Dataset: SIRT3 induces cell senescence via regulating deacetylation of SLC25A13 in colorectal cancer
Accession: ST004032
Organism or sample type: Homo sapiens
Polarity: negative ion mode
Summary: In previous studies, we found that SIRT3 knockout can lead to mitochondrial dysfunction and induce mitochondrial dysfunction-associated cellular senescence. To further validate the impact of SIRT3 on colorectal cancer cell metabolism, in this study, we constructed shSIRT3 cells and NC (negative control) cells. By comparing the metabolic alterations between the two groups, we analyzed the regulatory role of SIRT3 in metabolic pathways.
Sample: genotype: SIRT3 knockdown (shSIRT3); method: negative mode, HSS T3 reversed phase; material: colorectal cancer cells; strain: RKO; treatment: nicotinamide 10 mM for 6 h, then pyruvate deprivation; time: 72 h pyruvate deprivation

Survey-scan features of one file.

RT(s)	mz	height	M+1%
171	290.928	4.3e5	-
171	292.925	3.3e5	-
172	164.056	1.4e6	9
172	565.045	1.1e6	-
172	261.941	3.7e5	-
172	241.883	3.0e5	-
172	364.054	2.1e5	-
172	233.945	1.9e5	-
173	141.866	4.2e5	-
173	158.845	3.0e5	-
173	161.874	2.5e5	-
174	78.957	1.5e6	-
174	103.918	9.0e5	-
174	159.877	4.6e5	-
174	191.853	4.0e5	-
174	166.831	2.3e5	-
174	185.864	2.1e5	-
175	364.081	1.4e6	17
175	307.032	1.1e6	-
175	275.009	6.9e5	-
175	606.021	3.7e5	-
175	290.087	2.7e5	-
176	214.878	6.9e5	-
176	143.863	2.7e5	-
177	658.983	2.2e6	-
177	208.911	2.5e5	-
177	216.875	2.2e5	-
177	264.980	2.1e5	-
178	121.028	1.6e6	-
178	197.888	3.4e5	-
178	348.042	3.2e5	-
178	550.145	1.9e5	-
179	131.033	8.9e5	-
179	206.914	7.1e5	-
179	347.029	2.2e5	-
179	228.050	2.1e5	-
179	304.032	2.0e5	-
180	216.943	6.9e5	-
180	174.976	3.6e5	-
181	208.027	5.7e5	-
181	201.995	5.1e5	-
181	302.032	4.2e5	-
181	251.912	2.1e5	-
182	185.005	5.8e5	-
182	255.959	3.4e5	-
183	127.013	1.4e6	-
183	147.028	1.1e6	-
183	257.027	2.6e5	-
184	130.049	2.1e6	-
184	78.957	1.4e6	-
184	257.946	2.9e5	-
185	324.031	2.9e5	-
185	337.043	2.5e5	-
185	640.077	2.5e5	-
186	361.088	9.6e5	15
186	606.138	2.3e5	-
186	656.988	2.0e5	-
187	188.055	1.0e6	-
187	622.066	2.6e5	-
187	257.956	2.2e5	-
188	231.097	5.5e5	-
188	280.012	3.1e5	-
189	438.117	6.3e5	-
189	344.004	3.6e5	-
189	104.926	2.3e5	-
190	633.031	1.2e6	39
190	151.024	9.9e5	-
190	317.019	8.3e5	-
190	468.127	4.3e5	-
190	248.921	3.3e5	-
190	638.062	3.1e5	-
190	355.073	1.9e5	-
191	103.918	1.0e6	-
191	363.106	9.1e5	-
191	343.098	4.3e5	-
191	353.077	3.2e5	-
191	792.087	2.8e5	-
191	700.994	2.3e5	-
191	921.172	2.0e5	-
192	127.013	1.4e6	-
192	406.103	8.1e5	-
192	321.014	6.5e5	-
192	606.112	4.4e5	-
192	790.077	3.2e5	-
192	491.192	2.4e5	-
193	360.097	4.6e5	-
193	456.083	3.0e5	-
193	306.991	2.4e5	-
194	274.021	3.6e5	-
194	164.056	3.2e5	-
194	365.101	3.2e5	-
194	146.080	2.1e5	-
194	275.020	2.0e5	-
194	162.075	1.9e5	-
195	791.085	6.4e5	-
195	698.074	3.8e5	66
195	174.075	3.0e5	-
195	256.093	2.6e5	-
195	604.056	2.5e5	-
195	401.056	1.9e5	-
